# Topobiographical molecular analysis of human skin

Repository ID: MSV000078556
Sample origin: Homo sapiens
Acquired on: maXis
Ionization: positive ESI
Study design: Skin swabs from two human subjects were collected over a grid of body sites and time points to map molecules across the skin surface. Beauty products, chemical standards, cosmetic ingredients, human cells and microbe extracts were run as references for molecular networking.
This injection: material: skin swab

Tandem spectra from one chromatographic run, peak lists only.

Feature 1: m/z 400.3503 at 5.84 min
<peaks>
* mass=129.0789 | relInt=15
* mass=235.1321 | relInt=13
* mass=254.7210 | relInt=20
* mass=261.1838 | relInt=16
* mass=295.1695 | relInt=15
* mass=296.2926 | relInt=100
* mass=297.2974 | relInt=30
* mass=329.1943 | relInt=15
* mass=339.2537 | relInt=22
* mass=341.2666 | relInt=49
* mass=342.2068 | relInt=16
* mass=342.2694 | relInt=15
* mass=377.2807 | relInt=15
* mass=398.3253 | relInt=99
</peaks>

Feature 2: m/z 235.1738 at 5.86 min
<peaks>
* mass=135.1154 | relInt=19
* mass=160.0964 | relInt=23
* mass=171.9553 | relInt=27
* mass=179.1050 | relInt=100
* mass=180.1162 | relInt=30
* mass=183.1385 | relInt=24
* mass=186.1182 | relInt=26
* mass=191.0626 | relInt=25
* mass=199.1461 | relInt=24
* mass=200.0112 | relInt=24
* mass=217.1018 | relInt=48
</peaks>

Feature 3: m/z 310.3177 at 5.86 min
<peaks>
* mass=95.0845 | relInt=67
* mass=111.0462 | relInt=60
* mass=129.0690 | relInt=47
* mass=151.0965 | relInt=53
* mass=163.1141 | relInt=44
* mass=213.0439 | relInt=42
* mass=252.1606 | relInt=51
* mass=275.2784 | relInt=47
* mass=280.2949 | relInt=100
* mass=289.1277 | relInt=42
* mass=292.2598 | relInt=62
* mass=292.2973 | relInt=40
* mass=293.2977 | relInt=51
* mass=300.1604 | relInt=53
</peaks>

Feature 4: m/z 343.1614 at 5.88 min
<peaks>
* mass=105.0333 | relInt=50
* mass=106.0413 | relInt=7
* mass=119.0850 | relInt=4
* mass=129.0210 | relInt=4
* mass=152.0717 | relInt=4
* mass=163.0751 | relInt=100
* mass=164.0794 | relInt=15
* mass=240.2332 | relInt=8
* mass=272.1043 | relInt=4
* mass=273.0990 | relInt=4
* mass=287.1601 | relInt=5
* mass=324.3249 | relInt=4
* mass=341.2411 | relInt=11
* mass=341.3533 | relInt=11
</peaks>

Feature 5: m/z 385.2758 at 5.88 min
<peaks>
* mass=105.0372 | relInt=40
* mass=117.0938 | relInt=39
* mass=130.0451 | relInt=40
* mass=138.0852 | relInt=58
* mass=147.1137 | relInt=44
* mass=182.1151 | relInt=100
* mass=212.1597 | relInt=35
* mass=223.0631 | relInt=35
* mass=223.2056 | relInt=39
* mass=307.2630 | relInt=37
* mass=311.1927 | relInt=75
* mass=360.2503 | relInt=67
* mass=365.2714 | relInt=44
* mass=383.3270 | relInt=72
</peaks>

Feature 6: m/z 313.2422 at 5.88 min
<peaks>
* mass=117.9975 | relInt=45
* mass=135.0402 | relInt=36
* mass=137.1391 | relInt=36
* mass=149.0587 | relInt=100
* mass=152.9728 | relInt=40
* mass=189.1328 | relInt=42
* mass=208.0560 | relInt=45
* mass=215.1821 | relInt=45
* mass=223.0571 | relInt=40
* mass=246.0636 | relInt=45
* mass=295.2003 | relInt=42
* mass=296.2807 | relInt=42
* mass=298.1556 | relInt=47
* mass=311.1611 | relInt=45
</peaks>

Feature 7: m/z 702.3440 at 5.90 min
<peaks>
* mass=105.0336 | relInt=19
* mass=106.0372 | relInt=2
* mass=163.0747 | relInt=34
* mass=164.0792 | relInt=5
* mass=184.0921 | relInt=1
* mass=343.1531 | relInt=15
* mass=344.1547 | relInt=3
* mass=360.1826 | relInt=2
* mass=360.3445 | relInt=5
* mass=361.3522 | relInt=1
* mass=365.1350 | relInt=100
* mass=366.1336 | relInt=1
</peaks>

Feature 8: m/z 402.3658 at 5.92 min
<peaks>
* mass=105.0331 | relInt=3
* mass=144.1029 | relInt=3
* mass=163.0709 | relInt=2
* mass=215.1412 | relInt=2
* mass=275.1793 | relInt=2
* mass=281.1111 | relInt=2
* mass=283.1582 | relInt=2
* mass=283.2608 | relInt=6
* mass=284.2824 | relInt=2
* mass=296.2926 | relInt=3
* mass=335.9284 | relInt=2
* mass=341.2701 | relInt=9
* mass=342.2681 | relInt=5
* mass=400.3410 | relInt=100
</peaks>

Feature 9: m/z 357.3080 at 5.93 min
<peaks>
* mass=105.0327 | relInt=22
* mass=121.0981 | relInt=7
* mass=125.1350 | relInt=4
* mass=135.1165 | relInt=10
* mass=163.0748 | relInt=100
* mass=199.1714 | relInt=5
* mass=247.2412 | relInt=11
* mass=248.2449 | relInt=5
* mass=265.2512 | relInt=29
* mass=266.2559 | relInt=8
* mass=324.3241 | relInt=10
* mass=339.2844 | relInt=29
* mass=340.2956 | relInt=8
* mass=342.3371 | relInt=5
</peaks>

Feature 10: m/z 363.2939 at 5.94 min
<peaks>
* mass=99.0550 | relInt=57
* mass=105.0334 | relInt=100
* mass=141.0667 | relInt=54
* mass=163.0752 | relInt=62
* mass=164.0728 | relInt=65
* mass=179.1836 | relInt=57
* mass=194.1197 | relInt=51
* mass=197.1870 | relInt=54
* mass=202.1651 | relInt=68
* mass=297.2330 | relInt=51
* mass=305.1514 | relInt=57
* mass=305.7108 | relInt=73
* mass=320.1044 | relInt=57
* mass=361.3513 | relInt=76
</peaks>

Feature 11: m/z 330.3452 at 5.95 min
<peaks>
* mass=100.0740 | relInt=8
* mass=105.0364 | relInt=8
* mass=114.9750 | relInt=5
* mass=149.0563 | relInt=10
* mass=150.0629 | relInt=7
* mass=201.8853 | relInt=5
* mass=253.2225 | relInt=5
* mass=282.3166 | relInt=16
* mass=294.3135 | relInt=18
* mass=295.3029 | relInt=5
* mass=310.3070 | relInt=10
* mass=312.3262 | relInt=100
* mass=313.3299 | relInt=18
* mass=328.3209 | relInt=56
</peaks>

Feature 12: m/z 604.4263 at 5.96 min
<peaks>
* mass=113.0708 | relInt=34
* mass=212.1337 | relInt=37
* mass=229.7942 | relInt=34
* mass=265.1650 | relInt=41
* mass=277.2115 | relInt=38
* mass=313.1564 | relInt=36
* mass=329.1958 | relInt=36
* mass=330.3367 | relInt=49
* mass=348.2206 | relInt=41
* mass=505.3342 | relInt=40
* mass=561.3574 | relInt=100
* mass=562.3659 | relInt=62
* mass=563.3607 | relInt=36
* mass=596.9150 | relInt=41
</peaks>

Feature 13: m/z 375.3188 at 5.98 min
<peaks>
* mass=97.0979 | relInt=8
* mass=121.1031 | relInt=13
* mass=125.1340 | relInt=8
* mass=135.1157 | relInt=17
* mass=171.1376 | relInt=8
* mass=247.2407 | relInt=37
* mass=248.2442 | relInt=9
* mass=265.2517 | relInt=100
* mass=266.2537 | relInt=35
* mass=283.2638 | relInt=22
* mass=339.2869 | relInt=88
* mass=340.2884 | relInt=19
* mass=357.2972 | relInt=29
* mass=358.3058 | relInt=14
</peaks>

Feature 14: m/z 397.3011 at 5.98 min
<peaks>
* mass=134.0969 | relInt=82
* mass=135.0494 | relInt=73
* mass=135.0795 | relInt=61
* mass=141.0903 | relInt=61
* mass=142.0791 | relInt=64
* mass=143.1023 | relInt=61
* mass=190.1156 | relInt=67
* mass=313.9413 | relInt=82
* mass=341.2734 | relInt=94
* mass=355.1525 | relInt=64
* mass=379.2528 | relInt=64
* mass=395.2301 | relInt=91
* mass=395.2774 | relInt=100
* mass=395.6846 | relInt=79
</peaks>

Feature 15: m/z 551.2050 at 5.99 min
<peaks>
* mass=105.0320 | relInt=32
* mass=115.0561 | relInt=6
* mass=145.1000 | relInt=6
* mass=149.0593 | relInt=100
* mass=193.0862 | relInt=45
* mass=194.0888 | relInt=9
* mass=218.0967 | relInt=7
* mass=237.1394 | relInt=7
* mass=318.7612 | relInt=8
* mass=341.1055 | relInt=13
* mass=385.7893 | relInt=6
* mass=425.2739 | relInt=7
* mass=507.1974 | relInt=7
* mass=536.1844 | relInt=7
</peaks>

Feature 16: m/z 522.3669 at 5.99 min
<peaks>
* mass=104.1102 | relInt=68
* mass=105.1086 | relInt=41
* mass=124.9999 | relInt=74
* mass=146.0931 | relInt=43
* mass=165.0802 | relInt=47
* mass=184.0714 | relInt=100
* mass=210.1087 | relInt=43
* mass=225.1376 | relInt=43
* mass=247.1721 | relInt=43
* mass=269.1544 | relInt=49
* mass=321.1795 | relInt=55
* mass=340.3448 | relInt=43
* mass=507.3593 | relInt=47
* mass=519.3194 | relInt=57
</peaks>

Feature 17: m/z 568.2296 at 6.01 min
<peaks>
* mass=105.0338 | relInt=41
* mass=127.1087 | relInt=8
* mass=149.0587 | relInt=100
* mass=193.0851 | relInt=42
* mass=194.0889 | relInt=25
* mass=249.0981 | relInt=9
* mass=256.1637 | relInt=10
* mass=287.1871 | relInt=9
* mass=289.1480 | relInt=8
* mass=319.2299 | relInt=8
* mass=341.1014 | relInt=46
* mass=342.1027 | relInt=18
* mass=385.1279 | relInt=11
* mass=427.1742 | relInt=8
</peaks>

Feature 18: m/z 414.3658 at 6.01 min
<peaks>
* mass=120.0938 | relInt=7
* mass=183.1062 | relInt=7
* mass=187.0415 | relInt=7
* mass=221.1520 | relInt=6
* mass=226.1102 | relInt=11
* mass=229.1136 | relInt=8
* mass=251.2314 | relInt=7
* mass=290.1834 | relInt=12
* mass=345.2035 | relInt=7
* mass=353.2697 | relInt=28
* mass=354.2675 | relInt=15
* mass=355.2861 | relInt=13
* mass=399.2480 | relInt=8
* mass=412.3409 | relInt=100
</peaks>

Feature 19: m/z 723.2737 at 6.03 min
<peaks>
* mass=105.0334 | relInt=4
* mass=121.1024 | relInt=3
* mass=166.0837 | relInt=4
* mass=173.1479 | relInt=6
* mass=229.9870 | relInt=4
* mass=271.1704 | relInt=4
* mass=306.1801 | relInt=4
* mass=328.8819 | relInt=3
* mass=338.0378 | relInt=4
* mass=379.1414 | relInt=4
* mass=381.1095 | relInt=100
* mass=382.1121 | relInt=19
* mass=383.1084 | relInt=13
* mass=721.4589 | relInt=10
</peaks>

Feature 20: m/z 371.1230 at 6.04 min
<peaks>
* mass=105.0340 | relInt=64
* mass=106.0341 | relInt=12
* mass=163.0746 | relInt=100
* mass=164.0789 | relInt=11
* mass=235.0022 | relInt=6
* mass=283.2599 | relInt=6
* mass=293.0387 | relInt=6
* mass=310.1045 | relInt=6
* mass=310.3102 | relInt=33
* mass=368.1422 | relInt=6
* mass=369.1196 | relInt=9
* mass=369.1482 | relInt=12
* mass=369.2301 | relInt=7
* mass=369.3474 | relInt=7
</peaks>

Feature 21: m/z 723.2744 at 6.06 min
<peaks>
* mass=118.0934 | relInt=3
* mass=220.1303 | relInt=3
* mass=221.1314 | relInt=3
* mass=337.2172 | relInt=3
* mass=365.1325 | relInt=3
* mass=380.2565 | relInt=3
* mass=381.1097 | relInt=100
* mass=382.1115 | relInt=38
* mass=383.1107 | relInt=11
* mass=405.3213 | relInt=4
* mass=558.3267 | relInt=3
* mass=570.1613 | relInt=3
* mass=714.0382 | relInt=3
* mass=721.4697 | relInt=14
</peaks>

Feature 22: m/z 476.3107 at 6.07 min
<peaks>
* mass=107.0479 | relInt=10
* mass=135.0811 | relInt=20
* mass=163.0752 | relInt=6
* mass=173.0938 | relInt=5
* mass=175.1313 | relInt=6
* mass=191.1065 | relInt=100
* mass=192.1087 | relInt=18
* mass=193.1150 | relInt=10
* mass=309.2033 | relInt=21
* mass=310.2122 | relInt=8
* mass=323.1657 | relInt=5
* mass=324.1675 | relInt=4
* mass=423.1733 | relInt=5
* mass=460.2761 | relInt=5
</peaks>

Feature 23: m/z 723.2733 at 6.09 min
<peaks>
* mass=163.0760 | relInt=8
* mass=164.0804 | relInt=4
* mass=184.0760 | relInt=4
* mass=211.9831 | relInt=4
* mass=221.1343 | relInt=4
* mass=337.2197 | relInt=6
* mass=353.1612 | relInt=4
* mass=365.1353 | relInt=5
* mass=379.1436 | relInt=7
* mass=381.1103 | relInt=100
* mass=382.1140 | relInt=18
* mass=383.1093 | relInt=17
* mass=720.4680 | relInt=5
* mass=721.4748 | relInt=7
</peaks>

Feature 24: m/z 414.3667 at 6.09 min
<peaks>
* mass=99.0471 | relInt=48
* mass=105.0382 | relInt=50
* mass=117.0909 | relInt=48
* mass=119.0850 | relInt=48
* mass=123.0796 | relInt=52
* mass=131.0843 | relInt=44
* mass=163.0760 | relInt=81
* mass=165.0725 | relInt=48
* mass=265.0991 | relInt=44
* mass=272.9611 | relInt=48
* mass=297.2775 | relInt=44
* mass=309.1060 | relInt=50
* mass=355.2950 | relInt=100
* mass=412.3367 | relInt=96
</peaks>

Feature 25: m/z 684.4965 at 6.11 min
<peaks>
* mass=105.0319 | relInt=12
* mass=107.0909 | relInt=7
* mass=131.1024 | relInt=10
* mass=263.8057 | relInt=7
* mass=294.3169 | relInt=10
* mass=306.3129 | relInt=10
* mass=307.3214 | relInt=16
* mass=324.3251 | relInt=87
* mass=325.3300 | relInt=29
* mass=326.3217 | relInt=9
* mass=342.3377 | relInt=100
* mass=343.3367 | relInt=36
* mass=344.3420 | relInt=10
* mass=667.3596 | relInt=7
</peaks>

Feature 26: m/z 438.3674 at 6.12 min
<peaks>
* mass=85.0287 | relInt=19
* mass=96.9941 | relInt=16
* mass=101.0575 | relInt=19
* mass=105.0678 | relInt=16
* mass=159.1117 | relInt=19
* mass=163.0768 | relInt=28
* mass=166.9964 | relInt=18
* mass=261.0553 | relInt=17
* mass=291.1663 | relInt=17
* mass=291.2104 | relInt=16
* mass=378.2081 | relInt=18
* mass=379.2851 | relInt=100
* mass=380.2854 | relInt=74
* mass=421.2915 | relInt=20
</peaks>

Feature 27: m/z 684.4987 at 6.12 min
<peaks>
* mass=105.0325 | relInt=9
* mass=125.0971 | relInt=7
* mass=163.0766 | relInt=11
* mass=199.0983 | relInt=6
* mass=295.3164 | relInt=6
* mass=306.3094 | relInt=9
* mass=318.7007 | relInt=7
* mass=324.3260 | relInt=72
* mass=325.3300 | relInt=19
* mass=342.3359 | relInt=100
* mass=343.3389 | relInt=23
* mass=401.2127 | relInt=6
* mass=667.3749 | relInt=6
* mass=681.3568 | relInt=8
</peaks>

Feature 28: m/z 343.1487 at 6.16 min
<peaks>
* mass=105.0328 | relInt=44
* mass=106.0349 | relInt=4
* mass=129.0933 | relInt=3
* mass=150.9729 | relInt=4
* mass=163.0747 | relInt=100
* mass=164.0809 | relInt=11
* mass=216.1836 | relInt=3
* mass=221.1342 | relInt=4
* mass=313.8850 | relInt=3
* mass=319.8589 | relInt=4
* mass=324.3240 | relInt=9
* mass=326.3439 | relInt=3
* mass=340.3566 | relInt=7
* mass=341.3579 | relInt=5
</peaks>

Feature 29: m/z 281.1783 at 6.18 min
<peaks>
* mass=109.0959 | relInt=69
* mass=115.0731 | relInt=66
* mass=121.0986 | relInt=71
* mass=125.1327 | relInt=66
* mass=139.1183 | relInt=63
* mass=147.1234 | relInt=60
* mass=165.1626 | relInt=60
* mass=209.1501 | relInt=69
* mass=238.2183 | relInt=66
* mass=241.2535 | relInt=71
* mass=245.2535 | relInt=69
* mass=246.2248 | relInt=94
* mass=279.2178 | relInt=60
* mass=281.1758 | relInt=100
</peaks>

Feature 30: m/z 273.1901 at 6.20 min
<peaks>
* mass=128.0598 | relInt=21
* mass=129.0691 | relInt=32
* mass=153.0711 | relInt=21
* mass=155.0860 | relInt=23
* mass=156.0917 | relInt=23
* mass=183.1134 | relInt=25
* mass=197.1316 | relInt=49
* mass=210.1035 | relInt=24
* mass=212.1563 | relInt=25
* mass=225.1238 | relInt=62
* mass=226.1251 | relInt=18
* mass=240.1536 | relInt=23
* mass=255.1732 | relInt=100
* mass=256.1769 | relInt=20
</peaks>

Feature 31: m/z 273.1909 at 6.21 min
<peaks>
* mass=142.0754 | relInt=21
* mass=156.0966 | relInt=23
* mass=157.1017 | relInt=20
* mass=182.1090 | relInt=30
* mass=197.1303 | relInt=71
* mass=210.1008 | relInt=16
* mass=211.1076 | relInt=23
* mass=212.1582 | relInt=29
* mass=225.1294 | relInt=66
* mass=226.1352 | relInt=22
* mass=255.1730 | relInt=100
* mass=256.1767 | relInt=30
* mass=271.1875 | relInt=24
* mass=271.2815 | relInt=17
</peaks>

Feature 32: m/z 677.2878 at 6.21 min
<peaks>
* mass=108.0868 | relInt=4
* mass=184.0774 | relInt=6
* mass=188.1086 | relInt=5
* mass=197.1337 | relInt=4
* mass=328.6978 | relInt=4
* mass=335.1228 | relInt=5
* mass=337.0985 | relInt=11
* mass=365.1344 | relInt=100
* mass=366.1425 | relInt=21
* mass=366.1873 | relInt=6
* mass=367.1396 | relInt=6
* mass=399.1707 | relInt=6
* mass=509.3257 | relInt=4
* mass=603.4116 | relInt=4
</peaks>

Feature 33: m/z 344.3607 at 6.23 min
<peaks>
* mass=103.9520 | relInt=8
* mass=105.0337 | relInt=20
* mass=107.0415 | relInt=8
* mass=163.0748 | relInt=93
* mass=164.0794 | relInt=20
* mass=284.2666 | relInt=8
* mass=296.3442 | relInt=9
* mass=301.1409 | relInt=31
* mass=302.1443 | relInt=9
* mass=308.3225 | relInt=15
* mass=309.3345 | relInt=10
* mass=326.3412 | relInt=100
* mass=327.3454 | relInt=36
* mass=342.3123 | relInt=9
</peaks>

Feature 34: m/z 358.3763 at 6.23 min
<peaks>
* mass=100.0328 | relInt=10
* mass=105.0327 | relInt=62
* mass=107.0703 | relInt=8
* mass=119.0459 | relInt=8
* mass=163.0747 | relInt=100
* mass=164.0756 | relInt=13
* mass=195.1014 | relInt=8
* mass=195.1708 | relInt=10
* mass=254.0947 | relInt=8
* mass=265.2576 | relInt=9
* mass=301.1406 | relInt=12
* mass=302.1518 | relInt=12
</peaks>

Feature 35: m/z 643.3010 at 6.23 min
<peaks>
* mass=121.1002 | relInt=6
* mass=157.1236 | relInt=13
* mass=211.2022 | relInt=6
* mass=221.1165 | relInt=7
* mass=233.1880 | relInt=6
* mass=277.1451 | relInt=6
* mass=301.1393 | relInt=9
* mass=365.1368 | relInt=100
* mass=366.1368 | relInt=33
* mass=367.1524 | relInt=9
* mass=406.2701 | relInt=6
* mass=439.2819 | relInt=6
* mass=486.2484 | relInt=7
* mass=641.3763 | relInt=6
</peaks>

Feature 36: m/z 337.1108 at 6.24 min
<peaks>
* mass=108.0848 | relInt=72
* mass=143.1094 | relInt=58
* mass=151.0939 | relInt=100
* mass=201.0443 | relInt=61
* mass=229.1616 | relInt=58
* mass=257.1058 | relInt=69
* mass=258.9074 | relInt=78
* mass=271.0952 | relInt=64
* mass=280.0488 | relInt=67
* mass=285.8577 | relInt=83
* mass=287.0118 | relInt=58
* mass=298.1761 | relInt=61
* mass=316.1715 | relInt=58
* mass=335.1249 | relInt=78
</peaks>

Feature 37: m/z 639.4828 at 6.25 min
<peaks>
* mass=115.0769 | relInt=12
* mass=116.0755 | relInt=6
* mass=117.0902 | relInt=8
* mass=157.1218 | relInt=100
* mass=158.1271 | relInt=10
* mass=159.1365 | relInt=8
* mass=175.1342 | relInt=8
* mass=215.1633 | relInt=31
* mass=233.1737 | relInt=7
* mass=236.1575 | relInt=6
* mass=243.1656 | relInt=6
* mass=273.2054 | relInt=11
* mass=344.3448 | relInt=6
* mass=365.1316 | relInt=44
</peaks>

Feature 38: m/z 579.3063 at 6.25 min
<peaks>
* mass=115.0773 | relInt=8
* mass=168.1055 | relInt=8
* mass=173.0990 | relInt=7
* mass=195.1097 | relInt=6
* mass=215.1471 | relInt=6
* mass=261.1452 | relInt=6
* mass=301.1404 | relInt=100
* mass=302.1427 | relInt=40
* mass=311.1288 | relInt=6
* mass=321.1046 | relInt=7
* mass=339.1830 | relInt=7
* mass=419.1948 | relInt=8
* mass=427.2193 | relInt=8
* mass=577.3330 | relInt=12
</peaks>

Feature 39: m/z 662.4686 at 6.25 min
<peaks>
* mass=107.0839 | relInt=31
* mass=145.9777 | relInt=20
* mass=151.0779 | relInt=21
* mass=177.1163 | relInt=21
* mass=310.0924 | relInt=21
* mass=365.2352 | relInt=21
* mass=411.2827 | relInt=19
* mass=491.2899 | relInt=25
* mass=540.6776 | relInt=22
* mass=619.4088 | relInt=100
* mass=621.4123 | relInt=26
* mass=643.4424 | relInt=21
* mass=658.4874 | relInt=21
* mass=659.5162 | relInt=22
</peaks>

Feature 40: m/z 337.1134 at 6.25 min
<peaks>
* mass=102.9672 | relInt=92
* mass=116.9725 | relInt=76
* mass=149.1002 | relInt=88
* mass=151.0968 | relInt=100
* mass=151.1170 | relInt=76
* mass=264.9275 | relInt=76
* mass=298.1281 | relInt=76
* mass=316.1451 | relInt=96
* mass=320.2714 | relInt=80
* mass=335.1185 | relInt=68
* mass=335.1838 | relInt=60
</peaks>

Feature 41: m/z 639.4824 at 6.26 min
<peaks>
* mass=99.0802 | relInt=7
* mass=115.0750 | relInt=14
* mass=117.0905 | relInt=14
* mass=157.1218 | relInt=100
* mass=158.1263 | relInt=15
* mass=159.1373 | relInt=10
* mass=175.1314 | relInt=14
* mass=215.1631 | relInt=78
* mass=216.1680 | relInt=10
* mass=233.1765 | relInt=15
* mass=273.2046 | relInt=17
* mass=274.2101 | relInt=6
* mass=291.2150 | relInt=6
* mass=365.1355 | relInt=56
</peaks>

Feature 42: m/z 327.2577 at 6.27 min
<peaks>
* mass=105.0678 | relInt=29
* mass=118.0785 | relInt=48
* mass=135.0445 | relInt=96
* mass=136.0447 | relInt=29
* mass=150.0679 | relInt=18
* mass=161.0951 | relInt=100
* mass=214.0782 | relInt=14
* mass=215.2054 | relInt=14
* mass=218.1260 | relInt=16
* mass=241.0836 | relInt=15
* mass=251.0662 | relInt=14
* mass=267.2680 | relInt=38
* mass=285.2776 | relInt=97
* mass=286.2827 | relInt=29
</peaks>

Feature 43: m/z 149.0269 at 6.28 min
<peaks>
* mass=105.0332 | relInt=4
* mass=121.0295 | relInt=13
* mass=122.0319 | relInt=5
* mass=127.9911 | relInt=5
* mass=130.0081 | relInt=4
* mass=130.0279 | relInt=5
* mass=149.0231 | relInt=100
</peaks>

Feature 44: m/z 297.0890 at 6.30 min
<peaks>
* mass=209.0121 | relInt=19
* mass=227.0249 | relInt=25
* mass=231.0043 | relInt=16
* mass=239.2374 | relInt=32
* mass=248.9844 | relInt=23
* mass=257.2454 | relInt=73
* mass=258.2540 | relInt=16
* mass=266.9990 | relInt=16
* mass=267.9943 | relInt=18
* mass=279.2305 | relInt=51
* mass=281.0497 | relInt=100
* mass=282.0551 | relInt=33
* mass=283.0449 | relInt=26
* mass=295.2240 | relInt=46
</peaks>

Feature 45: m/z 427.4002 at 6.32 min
<peaks>
* mass=95.0876 | relInt=1
* mass=108.0911 | relInt=2
* mass=183.1055 | relInt=1
* mass=239.1581 | relInt=1
* mass=240.1584 | relInt=1
* mass=251.1166 | relInt=1
* mass=257.2435 | relInt=2
* mass=323.0027 | relInt=2
* mass=324.3248 | relInt=100
* mass=325.0999 | relInt=1
* mass=325.3280 | relInt=23
* mass=326.3314 | relInt=5
* mass=425.2656 | relInt=2
* mass=425.3468 | relInt=2
</peaks>

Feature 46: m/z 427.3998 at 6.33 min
<peaks>
* mass=324.3264 | relInt=100
* mass=325.3279 | relInt=17
* mass=326.3303 | relInt=3
</peaks>

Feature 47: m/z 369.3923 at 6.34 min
<peaks>
* mass=105.0332 | relInt=4
* mass=112.0730 | relInt=4
* mass=125.1316 | relInt=5
* mass=135.1165 | relInt=7
* mass=201.1543 | relInt=4
* mass=222.9741 | relInt=6
* mass=227.0718 | relInt=4
* mass=268.2630 | relInt=4
* mass=275.1992 | relInt=4
* mass=324.3240 | relInt=100
* mass=325.3276 | relInt=26
* mass=326.3199 | relInt=5
* mass=345.2086 | relInt=13
* mass=367.1453 | relInt=6
</peaks>

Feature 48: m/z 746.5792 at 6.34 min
<peaks>
* mass=131.1050 | relInt=100
* mass=173.1549 | relInt=93
* mass=175.1321 | relInt=60
* mass=189.1427 | relInt=83
* mass=247.1897 | relInt=81
* mass=249.2173 | relInt=62
* mass=363.2604 | relInt=81
* mass=405.3251 | relInt=90
* mass=409.2814 | relInt=62
* mass=427.2975 | relInt=69
* mass=437.2053 | relInt=79
* mass=445.2023 | relInt=81
* mass=458.9701 | relInt=64
* mass=577.3807 | relInt=62
</peaks>

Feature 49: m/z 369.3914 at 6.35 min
<peaks>
* mass=95.0847 | relInt=5
* mass=103.1246 | relInt=5
* mass=121.0637 | relInt=5
* mass=147.1180 | relInt=8
* mass=171.1220 | relInt=5
* mass=227.1300 | relInt=11
* mass=257.2403 | relInt=6
* mass=324.3259 | relInt=100
* mass=325.3281 | relInt=29
* mass=327.2018 | relInt=10
* mass=345.2075 | relInt=11
* mass=352.2538 | relInt=5
* mass=353.3255 | relInt=5
* mass=355.0766 | relInt=6
</peaks>

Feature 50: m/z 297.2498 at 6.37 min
<peaks>
* mass=123.1153 | relInt=20
* mass=151.1476 | relInt=13
* mass=161.0947 | relInt=56
* mass=162.1050 | relInt=12
* mass=169.1595 | relInt=41
* mass=183.1371 | relInt=100
* mass=184.1392 | relInt=22
* mass=233.2275 | relInt=14
* mass=251.2372 | relInt=89
* mass=252.2393 | relInt=20
* mass=257.2462 | relInt=49
* mass=275.2598 | relInt=13
* mass=279.2311 | relInt=29
* mass=281.0493 | relInt=19
</peaks>

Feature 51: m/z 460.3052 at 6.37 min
<peaks>
* mass=117.0909 | relInt=8
* mass=133.0848 | relInt=9
* mass=177.1163 | relInt=8
* mass=179.1036 | relInt=5
* mass=195.1241 | relInt=7
* mass=263.2313 | relInt=6
* mass=315.1808 | relInt=6
* mass=316.1822 | relInt=14
* mass=339.1867 | relInt=6
* mass=363.3089 | relInt=100
* mass=364.3124 | relInt=31
* mass=380.3412 | relInt=9
* mass=441.3253 | relInt=7
* mass=457.5399 | relInt=5
</peaks>

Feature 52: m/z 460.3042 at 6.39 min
<peaks>
* mass=133.0865 | relInt=5
* mass=134.0877 | relInt=7
* mass=184.0760 | relInt=4
* mass=195.1214 | relInt=17
* mass=233.1800 | relInt=7
* mass=263.2313 | relInt=4
* mass=315.1759 | relInt=7
* mass=357.2360 | relInt=4
* mass=363.3098 | relInt=100
* mass=364.3176 | relInt=12
* mass=365.3145 | relInt=8
* mass=380.3203 | relInt=4
* mass=441.3191 | relInt=8
* mass=458.3525 | relInt=7
</peaks>

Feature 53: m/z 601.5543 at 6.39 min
<peaks>
* mass=125.0949 | relInt=8
* mass=161.0965 | relInt=11
* mass=162.1013 | relInt=7
* mass=185.1624 | relInt=6
* mass=199.1628 | relInt=6
* mass=247.2419 | relInt=11
* mass=265.2491 | relInt=19
* mass=266.2570 | relInt=8
* mass=283.2611 | relInt=100
* mass=284.2659 | relInt=32
* mass=297.1437 | relInt=7
* mass=385.2856 | relInt=6
* mass=465.2423 | relInt=6
* mass=578.3986 | relInt=5
</peaks>

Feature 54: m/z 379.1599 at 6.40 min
<peaks>
* mass=123.1148 | relInt=51
* mass=145.0640 | relInt=51
* mass=195.1229 | relInt=100
* mass=201.1627 | relInt=56
* mass=203.1386 | relInt=51
* mass=241.0836 | relInt=51
* mass=257.1159 | relInt=51
* mass=295.1798 | relInt=56
* mass=334.1598 | relInt=51
* mass=336.6722 | relInt=64
* mass=357.1904 | relInt=67
* mass=363.3127 | relInt=72
* mass=376.2542 | relInt=67
* mass=377.0842 | relInt=92
</peaks>

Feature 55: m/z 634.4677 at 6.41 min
<peaks>
* mass=121.0630 | relInt=20
* mass=133.0843 | relInt=36
* mass=155.1021 | relInt=21
* mass=177.1122 | relInt=46
* mass=221.1397 | relInt=23
* mass=230.1467 | relInt=24
* mass=285.1588 | relInt=23
* mass=337.1025 | relInt=37
* mass=337.2290 | relInt=31
* mass=338.1145 | relInt=26
* mass=339.1542 | relInt=45
* mass=453.2545 | relInt=26
* mass=617.4250 | relInt=100
* mass=618.4266 | relInt=81
</peaks>

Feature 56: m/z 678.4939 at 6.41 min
<peaks>
* mass=133.0846 | relInt=34
* mass=175.0926 | relInt=39
* mass=184.0750 | relInt=39
* mass=283.2685 | relInt=36
* mass=309.1947 | relInt=51
* mass=335.2596 | relInt=31
* mass=337.1114 | relInt=41
* mass=365.1327 | relInt=100
* mass=366.1281 | relInt=32
* mass=404.3007 | relInt=31
* mass=535.3096 | relInt=48
* mass=661.4506 | relInt=78
* mass=662.4552 | relInt=50
* mass=663.4660 | relInt=44
</peaks>

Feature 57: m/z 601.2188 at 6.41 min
<peaks>
* mass=137.1303 | relInt=31
* mass=143.1046 | relInt=33
* mass=233.0760 | relInt=64
* mass=265.2478 | relInt=49
* mass=283.2621 | relInt=100
* mass=301.1323 | relInt=33
* mass=381.0923 | relInt=33
* mass=385.2853 | relInt=41
* mass=434.9795 | relInt=31
* mass=449.2256 | relInt=34
* mass=581.3028 | relInt=40
* mass=581.4375 | relInt=39
* mass=599.0779 | relInt=33
* mass=599.4394 | relInt=40
</peaks>

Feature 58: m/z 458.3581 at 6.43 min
<peaks>
* mass=109.1041 | relInt=10
* mass=117.0973 | relInt=9
* mass=133.0868 | relInt=9
* mass=165.0932 | relInt=9
* mass=239.1857 | relInt=9
* mass=291.2236 | relInt=11
* mass=315.1776 | relInt=63
* mass=316.1818 | relInt=18
* mass=335.2478 | relInt=16
* mass=351.1474 | relInt=25
* mass=363.3127 | relInt=9
* mass=369.1588 | relInt=14
* mass=441.3178 | relInt=100
* mass=442.3226 | relInt=27
</peaks>

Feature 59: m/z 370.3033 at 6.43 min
<peaks>
* mass=105.0352 | relInt=19
* mass=121.0624 | relInt=31
* mass=132.0922 | relInt=21
* mass=165.0892 | relInt=26
* mass=190.1676 | relInt=17
* mass=203.1810 | relInt=19
* mass=219.1784 | relInt=19
* mass=227.1274 | relInt=100
* mass=291.8757 | relInt=18
* mass=318.1011 | relInt=20
* mass=318.6793 | relInt=18
* mass=324.3264 | relInt=96
* mass=325.3302 | relInt=52
* mass=353.3216 | relInt=17
</peaks>

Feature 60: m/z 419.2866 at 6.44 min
<peaks>
* mass=105.0318 | relInt=42
* mass=107.0847 | relInt=19
* mass=128.1553 | relInt=15
* mass=141.1194 | relInt=19
* mass=144.0743 | relInt=18
* mass=147.0800 | relInt=16
* mass=163.0754 | relInt=100
* mass=167.1454 | relInt=15
* mass=201.9795 | relInt=15
* mass=225.9616 | relInt=15
* mass=285.1188 | relInt=15
* mass=339.1537 | relInt=20
* mass=350.2789 | relInt=15
* mass=417.1870 | relInt=19
</peaks>
